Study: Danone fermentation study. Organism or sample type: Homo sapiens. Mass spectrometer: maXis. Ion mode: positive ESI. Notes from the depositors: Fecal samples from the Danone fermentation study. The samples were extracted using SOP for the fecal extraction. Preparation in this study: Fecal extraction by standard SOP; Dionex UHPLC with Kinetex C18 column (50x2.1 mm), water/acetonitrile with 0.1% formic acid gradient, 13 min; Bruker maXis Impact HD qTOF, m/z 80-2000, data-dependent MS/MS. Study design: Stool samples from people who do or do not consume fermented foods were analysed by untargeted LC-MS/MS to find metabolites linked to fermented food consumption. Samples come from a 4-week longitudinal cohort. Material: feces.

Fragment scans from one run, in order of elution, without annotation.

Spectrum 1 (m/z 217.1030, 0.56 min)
[105.034, 14]
[111.090, 4]
[117.004, 4]
[117.053, 3]
[127.098, 4]
[135.080, 4]
[148.985, 3]
[149.057, 3]
[151.045, 5]
[156.090, 4]
[188.998, 3]
[189.069, 11]
[195.041, 3]
[197.020, 10]
[198.015, 7]
[200.037, 5]
[201.022, 4]
[207.026, 4]
[209.069, 4]
[215.024, 11]
[217.105, 100]

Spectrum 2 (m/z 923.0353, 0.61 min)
[245.937, 10]
[246.922, 6]
[247.933, 13]
[250.912, 7]
[265.944, 6]
[299.923, 7]
[321.929, 26]
[341.931, 7]
[431.949, 9]
[433.947, 14]
[451.952, 10]
[452.954, 6]
[453.947, 12]
[454.950, 7]
[543.949, 8]
[565.964, 24]
[566.948, 8]
[675.968, 8]
[677.979, 52]
[678.983, 12]
[789.990, 100]
[791.000, 16]

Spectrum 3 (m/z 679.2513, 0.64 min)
[149.053, 4]
[215.021, 4]
[316.741, 4]
[319.081, 3]
[337.104, 69]
[338.105, 13]
[339.112, 5]
[365.073, 7]
[365.137, 100]
[366.143, 22]
[367.140, 8]
[371.896, 3]
[372.979, 4]
[380.802, 4]
[420.489, 4]
[438.472, 4]
[477.979, 4]
[505.845, 4]
[590.136, 3]
[652.024, 4]

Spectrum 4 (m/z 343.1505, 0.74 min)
[95.042, 3]
[105.034, 20]
[163.076, 100]
[164.077, 16]
[212.978, 3]

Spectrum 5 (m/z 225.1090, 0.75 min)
[105.032, 22]
[110.061, 7]
[113.964, 7]
[122.090, 7]
[137.101, 7]
[141.093, 7]
[144.857, 7]
[150.984, 7]
[151.072, 7]
[162.031, 9]
[162.093, 20]
[168.066, 8]
[170.976, 9]
[179.087, 7]
[180.065, 9]
[184.969, 11]
[191.057, 8]
[192.130, 8]
[194.977, 8]
[196.025, 8]
[209.148, 8]
[225.112, 100]

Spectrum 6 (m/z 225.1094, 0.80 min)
[81.058, 7]
[84.080, 7]
[97.063, 6]
[105.031, 7]
[108.082, 7]
[115.964, 8]
[116.064, 5]
[124.030, 11]
[129.992, 6]
[141.959, 17]
[151.149, 6]
[158.077, 7]
[159.042, 6]
[159.969, 7]
[160.983, 8]
[163.970, 7]
[194.024, 7]
[206.059, 7]
[206.079, 7]
[208.150, 7]
[214.046, 6]
[225.109, 100]

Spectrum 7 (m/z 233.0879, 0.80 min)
[105.033, 100]
[106.038, 13]
[117.067, 15]
[124.916, 20]
[131.007, 15]
[149.057, 15]
[154.002, 15]
[160.986, 10]
[162.086, 14]
[170.084, 13]
[172.952, 15]
[177.047, 12]
[184.041, 10]
[186.154, 25]
[187.935, 15]
[199.043, 12]
[206.128, 11]
[207.053, 15]
[209.070, 14]
[213.924, 14]
[215.021, 39]
[223.052, 11]

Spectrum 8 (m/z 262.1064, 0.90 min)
[105.030, 53]
[125.095, 51]
[128.067, 38]
[130.069, 62]
[143.107, 100]
[149.096, 56]
[175.105, 44]
[179.004, 42]
[183.099, 69]
[187.038, 38]
[194.934, 38]
[214.994, 64]
[215.024, 40]
[215.093, 53]
[221.082, 40]
[226.145, 49]
[229.025, 69]
[230.079, 51]
[233.065, 71]
[238.882, 49]

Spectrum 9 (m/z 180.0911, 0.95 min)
[78.998, 10]
[83.051, 8]
[116.010, 5]
[121.028, 7]
[125.099, 14]
[136.073, 10]
[143.108, 18]
[147.045, 9]
[150.077, 17]
[151.069, 22]
[152.062, 11]
[159.035, 15]
[162.079, 7]
[163.010, 11]
[171.084, 83]
[172.085, 9]
[173.081, 9]
[175.984, 9]
[180.091, 100]

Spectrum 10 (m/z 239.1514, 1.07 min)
[77.037, 9]
[89.059, 30]
[91.074, 7]
[105.034, 22]
[119.049, 10]
[132.906, 7]
[133.020, 8]
[144.952, 10]
[154.090, 5]
[163.075, 100]
[164.077, 6]
[176.108, 9]
[179.112, 7]
[185.132, 6]
[190.962, 7]
[206.950, 7]
[211.066, 9]
[215.007, 5]
[216.010, 5]

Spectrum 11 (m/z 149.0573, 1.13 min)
[78.997, 1]
[80.989, 1]
[99.107, 1]
[102.970, 1]
[105.033, 17]
[106.038, 1]
[106.988, 1]
[115.997, 1]
[117.044, 1]
[118.911, 1]
[122.022, 1]
[125.018, 1]
[125.036, 1]
[130.933, 1]
[138.039, 1]
[139.014, 1]
[139.854, 1]
[149.060, 100]

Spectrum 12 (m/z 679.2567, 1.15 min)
[281.260, 4]
[337.104, 45]
[338.112, 6]
[365.077, 5]
[365.136, 100]
[366.140, 17]
[391.095, 3]

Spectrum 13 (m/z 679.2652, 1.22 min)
[149.056, 5]
[337.104, 50]
[338.110, 13]
[364.765, 3]
[365.137, 100]
[366.137, 22]

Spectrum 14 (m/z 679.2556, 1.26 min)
[337.072, 9]
[337.107, 63]
[338.104, 7]
[365.137, 100]
[366.080, 3]
[366.140, 27]
[466.962, 3]
[517.082, 3]
[524.258, 3]
[606.618, 3]

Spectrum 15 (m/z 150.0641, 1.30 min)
[80.995, 7]
[95.046, 14]
[105.034, 100]
[106.032, 21]
[107.071, 9]
[108.989, 10]
[132.005, 16]
[147.009, 10]
[150.062, 62]

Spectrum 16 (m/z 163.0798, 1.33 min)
[87.047, 8]
[105.033, 100]
[112.072, 8]
[123.078, 7]
[130.025, 12]
[139.977, 16]
[151.034, 8]

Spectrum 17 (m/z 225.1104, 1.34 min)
[97.062, 9]
[105.033, 21]
[107.086, 9]
[126.052, 14]
[134.015, 13]
[136.929, 19]
[139.071, 8]
[143.957, 8]
[147.083, 7]
[150.986, 7]
[161.110, 9]
[163.030, 8]
[166.127, 9]
[167.015, 11]
[167.109, 7]
[169.086, 8]
[182.980, 9]
[194.979, 12]
[204.027, 10]
[207.055, 8]
[207.141, 9]
[225.109, 100]

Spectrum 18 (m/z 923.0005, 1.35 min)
[247.934, 14]
[248.915, 7]
[250.913, 8]
[256.967, 5]
[319.934, 8]
[320.917, 6]
[321.928, 14]
[341.935, 4]
[433.944, 5]
[451.959, 7]
[453.946, 7]
[543.962, 4]
[545.947, 5]
[563.971, 7]
[565.966, 25]
[657.965, 11]
[675.976, 4]
[677.976, 28]
[769.991, 6]
[789.990, 56]
[790.990, 10]
[923.013, 100]

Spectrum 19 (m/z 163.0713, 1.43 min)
[74.955, 13]
[95.050, 8]
[97.988, 5]
[105.033, 53]
[105.994, 6]
[117.981, 7]
[139.035, 5]
[139.053, 20]
[147.081, 7]
[149.047, 8]
[155.027, 7]
[160.025, 5]
[163.075, 100]

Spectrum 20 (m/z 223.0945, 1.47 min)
[85.066, 9]
[105.034, 5]
[149.019, 5]
[154.927, 5]
[181.041, 5]
[181.985, 9]
[197.018, 7]
[200.056, 8]
[207.017, 4]
[215.025, 9]
[216.962, 5]
[223.095, 100]

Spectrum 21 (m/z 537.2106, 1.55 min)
[216.026, 3]
[225.105, 17]
[266.132, 4]
[267.158, 4]
[310.975, 6]
[325.126, 3]
[325.196, 6]
[337.061, 5]
[337.104, 100]
[338.107, 24]
[339.111, 3]
[365.132, 4]
[366.137, 3]
[393.175, 4]
[477.517, 3]
[493.271, 3]

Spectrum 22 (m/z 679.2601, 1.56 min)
[149.061, 4]
[337.104, 52]
[338.106, 5]
[365.136, 100]
[366.136, 21]
[367.148, 7]

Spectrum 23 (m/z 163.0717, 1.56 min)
[96.996, 6]
[105.034, 100]
[117.051, 9]
[144.984, 5]

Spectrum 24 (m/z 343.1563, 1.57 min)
[105.034, 39]
[159.001, 4]
[161.986, 3]
[163.076, 100]
[164.082, 13]
[284.043, 3]
[295.066, 4]
[334.124, 4]
[341.167, 5]
[341.266, 5]

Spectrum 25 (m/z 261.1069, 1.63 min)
[86.062, 11]
[96.052, 11]
[99.047, 8]
[105.033, 11]
[111.078, 7]
[128.070, 7]
[169.051, 8]
[202.047, 9]
[227.981, 16]
[242.171, 7]
[243.014, 7]
[259.122, 5]
[261.108, 100]

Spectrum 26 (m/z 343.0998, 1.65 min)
[95.049, 3]
[105.035, 32]
[163.075, 100]
[164.079, 12]
[195.023, 3]
[215.024, 4]
[306.085, 4]
[309.030, 4]
[325.125, 3]

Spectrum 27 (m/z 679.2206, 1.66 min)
[337.105, 61]
[338.112, 5]
[365.135, 100]
[366.136, 16]
[367.121, 4]
[367.138, 4]

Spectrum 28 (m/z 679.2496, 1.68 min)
[337.106, 61]
[338.110, 9]
[365.137, 100]
[366.141, 34]
[367.143, 3]

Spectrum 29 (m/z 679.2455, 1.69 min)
[337.106, 68]
[338.108, 13]
[365.135, 100]
[366.140, 19]
[367.145, 5]
[397.939, 3]
[467.195, 4]

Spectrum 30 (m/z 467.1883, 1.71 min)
[139.043, 10]
[200.019, 11]
[207.153, 11]
[215.024, 7]
[235.087, 7]
[244.092, 12]
[244.891, 13]
[268.131, 7]
[272.944, 9]
[283.992, 9]
[284.984, 14]
[287.039, 15]
[295.199, 12]
[335.011, 9]
[352.156, 10]
[354.867, 10]
[357.153, 16]
[407.058, 8]
[418.888, 9]
[426.938, 8]
[457.315, 8]
[467.193, 100]

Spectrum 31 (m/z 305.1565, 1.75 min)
[89.024, 5]
[128.050, 4]
[136.916, 3]
[137.062, 12]
[145.083, 3]
[155.066, 3]
[161.086, 4]
[178.081, 4]
[192.916, 3]
[193.050, 3]
[225.081, 4]
[237.102, 3]
[253.039, 3]
[277.063, 4]
[282.006, 3]
[282.979, 4]
[286.167, 3]
[288.962, 5]
[289.057, 3]
[289.195, 3]
[293.068, 3]
[305.159, 100]

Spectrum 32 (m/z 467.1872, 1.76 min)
[112.086, 10]
[199.992, 7]
[223.038, 7]
[243.020, 8]
[261.112, 13]
[284.069, 7]
[303.143, 10]
[307.121, 6]
[309.113, 8]
[320.841, 7]
[326.043, 6]
[337.103, 7]
[365.128, 10]
[383.009, 9]
[391.063, 7]
[393.059, 10]
[407.073, 7]
[418.958, 8]
[437.831, 7]
[439.028, 8]
[449.183, 9]
[467.192, 100]

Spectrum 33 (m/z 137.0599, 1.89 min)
[91.056, 10]
[95.084, 8]
[117.964, 8]
[123.039, 9]
[125.022, 9]
[137.061, 100]

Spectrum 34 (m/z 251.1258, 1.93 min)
[97.060, 3]
[109.054, 3]
[131.069, 3]
[132.080, 5]
[136.075, 3]
[141.048, 3]
[143.108, 3]
[155.067, 4]
[159.079, 5]
[164.033, 3]
[168.038, 4]
[173.955, 3]
[178.092, 5]
[181.024, 3]
[191.150, 3]
[194.120, 4]
[205.023, 3]
[223.052, 4]
[229.058, 3]
[231.060, 3]
[234.947, 3]
[251.124, 100]

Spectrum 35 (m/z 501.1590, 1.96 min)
[127.085, 7]
[129.100, 8]
[149.058, 8]
[150.053, 9]
[177.131, 10]
[190.151, 10]
[201.096, 9]
[201.125, 8]
[210.899, 10]
[247.080, 8]
[261.101, 8]
[281.169, 7]
[288.112, 9]
[290.980, 8]
[304.044, 7]
[359.030, 7]
[399.045, 10]
[418.715, 9]
[471.048, 8]
[480.184, 9]
[498.487, 8]
[501.157, 100]

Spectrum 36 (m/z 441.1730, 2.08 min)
[129.099, 7]
[158.121, 4]
[185.081, 5]
[196.945, 5]
[197.015, 6]
[215.027, 6]
[227.067, 5]
[228.136, 4]
[229.077, 6]
[233.078, 20]
[234.076, 4]
[234.166, 6]
[251.124, 7]
[267.130, 5]
[269.127, 4]
[279.121, 9]
[282.139, 4]
[351.101, 4]
[364.129, 5]
[389.108, 4]
[438.281, 5]
[441.172, 100]

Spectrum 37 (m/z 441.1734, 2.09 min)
[105.032, 4]
[137.061, 2]
[140.070, 2]
[158.060, 2]
[163.080, 2]
[187.075, 3]
[201.194, 3]
[229.134, 3]
[233.079, 15]
[235.031, 2]
[238.077, 2]
[239.060, 2]
[280.800, 2]
[285.074, 2]
[332.868, 3]
[337.102, 4]
[355.136, 2]
[371.088, 2]
[397.315, 3]
[418.988, 2]
[437.876, 2]
[441.172, 100]

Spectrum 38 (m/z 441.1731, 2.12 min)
[97.026, 14]
[123.045, 8]
[139.040, 8]
[164.871, 10]
[220.969, 13]
[222.077, 8]
[231.112, 8]
[233.038, 10]
[233.075, 18]
[245.104, 9]
[284.085, 9]
[327.220, 11]
[331.071, 9]
[334.096, 17]
[337.038, 9]
[337.084, 8]
[372.172, 9]
[399.073, 8]
[405.146, 10]
[425.969, 11]
[438.656, 8]
[441.170, 100]

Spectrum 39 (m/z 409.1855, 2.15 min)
[115.042, 9]
[167.083, 13]
[195.053, 11]
[201.079, 10]
[218.081, 9]
[222.102, 10]
[223.076, 11]
[224.142, 10]
[225.039, 9]
[234.135, 10]
[244.097, 8]
[278.078, 11]
[327.108, 11]
[365.143, 9]
[366.140, 9]
[373.259, 8]
[383.195, 8]
[385.039, 9]
[387.448, 10]
[391.194, 33]
[407.083, 8]
[409.188, 100]

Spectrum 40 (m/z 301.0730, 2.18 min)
[105.036, 10]
[113.062, 7]
[123.043, 5]
[127.112, 7]
[134.941, 6]
[143.117, 6]
[144.099, 6]
[166.018, 6]
[179.892, 6]
[187.003, 5]
[189.090, 6]
[217.044, 6]
[229.050, 6]
[229.077, 6]
[233.070, 5]
[264.225, 7]
[264.772, 7]
[281.230, 6]
[283.069, 7]
[293.100, 7]
[299.143, 9]
[301.076, 100]

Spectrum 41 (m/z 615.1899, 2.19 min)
[301.072, 14]
[337.053, 6]
[337.105, 100]
[338.106, 22]

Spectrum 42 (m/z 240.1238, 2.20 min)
[105.042, 6]
[111.033, 6]
[114.055, 4]
[125.068, 9]
[126.054, 35]
[127.057, 7]
[127.970, 4]
[128.072, 6]
[129.102, 5]
[135.084, 6]
[144.981, 4]
[153.095, 7]
[163.076, 43]
[177.137, 5]
[180.133, 4]
[199.072, 5]
[208.097, 3]
[221.040, 6]
[221.066, 5]
[221.111, 4]
[225.109, 6]
[240.125, 100]

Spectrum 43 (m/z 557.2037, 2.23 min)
[199.151, 10]
[215.029, 14]
[226.033, 10]
[241.139, 22]
[260.937, 11]
[261.067, 10]
[271.009, 9]
[279.122, 100]
[280.126, 37]
[281.136, 21]
[283.151, 25]
[301.045, 11]
[301.075, 57]
[303.066, 9]
[326.183, 10]
[338.019, 10]
[355.109, 10]
[360.007, 10]
[392.129, 10]
[404.132, 12]
[405.149, 15]
[487.677, 9]

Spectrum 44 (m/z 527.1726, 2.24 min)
[85.028, 7]
[95.087, 7]
[116.065, 6]
[137.057, 7]
[147.089, 9]
[159.071, 6]
[251.121, 11]
[283.109, 8]
[285.115, 6]
[323.104, 9]
[331.111, 12]
[337.105, 36]
[350.862, 8]
[358.700, 6]
[370.137, 12]
[386.665, 7]
[457.045, 9]
[465.190, 6]
[491.157, 8]
[510.062, 6]
[525.151, 7]
[527.174, 100]

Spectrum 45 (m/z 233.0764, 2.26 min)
[95.083, 3]
[105.032, 12]
[149.059, 4]
[160.057, 4]
[160.964, 4]
[160.995, 3]
[162.069, 3]
[163.028, 3]
[165.078, 5]
[174.822, 5]
[179.067, 4]
[179.107, 4]
[182.995, 6]
[191.064, 3]
[197.013, 8]
[209.062, 3]
[214.104, 3]
[215.019, 9]
[216.134, 5]
[217.019, 6]
[223.084, 5]
[233.079, 100]

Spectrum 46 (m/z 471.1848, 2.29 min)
[126.094, 2]
[136.063, 2]
[155.063, 4]
[157.017, 2]
[182.033, 3]
[197.012, 4]
[219.093, 2]
[227.072, 2]
[234.087, 12]
[253.089, 2]
[254.295, 3]
[254.814, 3]
[259.081, 4]
[261.111, 6]
[267.065, 2]
[309.142, 3]
[437.110, 2]
[437.217, 3]
[442.113, 2]
[442.171, 4]
[469.172, 8]
[471.184, 100]

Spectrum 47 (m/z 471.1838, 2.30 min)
[142.089, 4]
[165.019, 4]
[181.046, 6]
[192.101, 4]
[195.080, 5]
[202.042, 4]
[209.058, 4]
[230.096, 5]
[234.090, 14]
[235.093, 7]
[261.052, 4]
[261.113, 5]
[297.030, 4]
[319.051, 5]
[348.091, 4]
[348.112, 4]
[359.018, 4]
[401.138, 5]
[423.138, 4]
[452.184, 5]
[469.156, 5]
[471.182, 100]

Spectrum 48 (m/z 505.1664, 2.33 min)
[84.081, 13]
[126.092, 11]
[143.085, 11]
[163.037, 11]
[168.075, 10]
[173.072, 10]
[181.075, 10]
[220.085, 10]
[247.088, 11]
[256.088, 11]
[263.092, 10]
[265.102, 21]
[266.183, 11]
[290.301, 13]
[337.103, 21]
[351.155, 13]
[354.032, 11]
[392.853, 11]
[397.096, 10]
[407.103, 12]
[503.227, 18]
[505.168, 100]

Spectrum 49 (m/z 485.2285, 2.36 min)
[116.078, 8]
[125.866, 8]
[129.938, 10]
[141.067, 8]
[148.113, 14]
[177.148, 16]
[180.105, 52]
[181.097, 11]
[220.086, 18]
[223.070, 16]
[283.110, 13]
[286.119, 9]
[295.159, 9]
[307.070, 11]
[317.186, 14]
[322.149, 10]
[367.891, 9]
[405.216, 10]
[423.228, 100]
[424.228, 29]
[457.687, 14]
[483.235, 9]

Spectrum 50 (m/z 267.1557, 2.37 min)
[98.975, 5]
[147.080, 6]
[153.050, 7]
[156.050, 5]
[162.091, 4]
[169.020, 8]
[170.108, 7]
[172.075, 5]
[183.079, 4]
[194.063, 5]
[195.056, 4]
[197.009, 7]
[210.108, 7]
[212.080, 8]
[218.926, 5]
[227.063, 6]
[231.088, 5]
[248.089, 6]
[249.093, 5]
[249.108, 7]
[265.153, 4]
[267.159, 100]

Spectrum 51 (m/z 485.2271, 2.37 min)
[142.093, 7]
[163.078, 14]
[180.104, 15]
[182.118, 19]
[239.135, 7]
[257.166, 9]
[284.134, 6]
[295.155, 8]
[316.179, 12]
[328.090, 7]
[329.093, 9]
[350.166, 6]
[350.197, 7]
[363.201, 8]
[371.100, 7]
[417.485, 7]
[423.225, 100]
[424.237, 27]
[467.079, 7]
[482.224, 7]
[483.322, 7]
[485.222, 20]

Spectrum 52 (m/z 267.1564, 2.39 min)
[84.958, 5]
[94.074, 6]
[99.041, 7]
[105.034, 16]
[108.047, 5]
[120.066, 4]
[131.087, 5]
[137.109, 5]
[140.074, 5]
[150.073, 8]
[152.104, 6]
[178.049, 6]
[180.139, 5]
[181.039, 5]
[185.055, 7]
[195.053, 5]
[220.100, 4]
[250.092, 4]
[250.117, 8]
[262.921, 5]
[265.106, 6]
[267.159, 100]

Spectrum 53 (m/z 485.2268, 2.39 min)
[122.093, 7]
[125.102, 6]
[180.101, 21]
[247.183, 8]
[258.187, 6]
[282.107, 6]
[283.085, 6]
[294.154, 13]
[295.155, 10]
[298.146, 10]
[324.069, 5]
[333.144, 7]
[335.131, 6]
[349.861, 6]
[361.072, 8]
[365.142, 6]
[380.136, 6]
[391.075, 6]
[423.225, 100]
[424.231, 25]
[483.068, 7]
[485.227, 35]

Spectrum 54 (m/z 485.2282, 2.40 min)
[86.096, 13]
[173.077, 17]
[180.104, 32]
[181.111, 14]
[182.113, 9]
[238.109, 8]
[284.216, 9]
[294.153, 10]
[298.153, 10]
[318.194, 13]
[350.194, 8]
[351.204, 11]
[354.673, 8]
[389.081, 8]
[408.202, 8]
[420.095, 9]
[423.232, 100]
[424.233, 13]
[450.490, 8]
[483.183, 19]
[483.694, 9]
[485.227, 28]

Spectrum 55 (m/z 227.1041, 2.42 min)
[105.033, 76]
[106.035, 28]
[128.949, 45]
[131.090, 23]
[135.078, 20]
[149.060, 82]
[161.075, 20]
[163.114, 21]
[166.124, 26]
[171.054, 31]
[177.011, 30]
[177.046, 31]
[181.950, 24]
[183.081, 22]
[193.990, 18]
[195.056, 21]
[203.041, 26]
[203.141, 34]
[205.037, 20]
[205.093, 100]
[206.010, 23]
[225.067, 25]

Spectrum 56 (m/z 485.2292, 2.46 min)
[122.094, 4]
[180.104, 13]
[181.109, 4]
[182.118, 5]
[224.108, 4]
[225.114, 5]
[249.067, 5]
[294.146, 6]
[295.156, 10]
[296.161, 7]
[316.190, 5]
[318.190, 4]
[350.202, 6]
[363.206, 9]
[387.128, 4]
[408.203, 6]
[423.228, 100]
[424.233, 30]
[439.225, 10]
[467.216, 37]
[468.222, 14]
[485.227, 32]

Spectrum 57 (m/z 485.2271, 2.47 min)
[180.103, 10]
[181.107, 5]
[182.078, 7]
[182.114, 7]
[193.110, 7]
[244.135, 8]
[249.065, 10]
[271.178, 6]
[284.133, 6]
[295.157, 9]
[329.028, 6]
[349.188, 5]
[387.132, 9]
[388.143, 5]
[423.155, 7]
[423.227, 100]
[424.134, 5]
[424.234, 25]
[439.217, 5]
[467.215, 39]
[468.218, 18]
[485.229, 40]

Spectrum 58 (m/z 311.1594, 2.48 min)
[116.018, 5]
[138.059, 6]
[141.067, 22]
[143.962, 6]
[150.014, 8]
[150.982, 5]
[159.070, 6]
[189.040, 5]
[227.097, 7]
[231.051, 6]
[246.116, 5]
[248.981, 5]
[249.113, 8]
[249.993, 7]
[269.037, 5]
[272.064, 6]
[289.083, 8]
[293.113, 6]
[295.097, 6]
[309.129, 7]
[309.232, 9]
[311.161, 100]

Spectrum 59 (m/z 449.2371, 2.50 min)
[117.063, 7]
[160.074, 7]
[233.076, 16]
[237.086, 12]
[273.073, 8]
[291.093, 6]
[291.895, 6]
[292.050, 7]
[307.043, 6]
[317.106, 8]
[334.103, 12]
[335.089, 8]
[343.113, 6]
[391.199, 25]
[393.210, 7]
[395.652, 6]
[401.011, 8]
[413.120, 7]
[432.240, 6]
[446.731, 15]
[447.170, 9]
[449.231, 100]

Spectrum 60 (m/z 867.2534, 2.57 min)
[156.011, 27]
[158.003, 3]
[187.078, 4]
[219.103, 5]
[249.111, 11]
[267.109, 5]
[268.120, 3]
[285.020, 100]
[286.022, 13]
[287.020, 24]
[288.020, 7]
[542.201, 4]
[591.171, 4]
[603.223, 4]
[605.229, 8]
[639.197, 4]
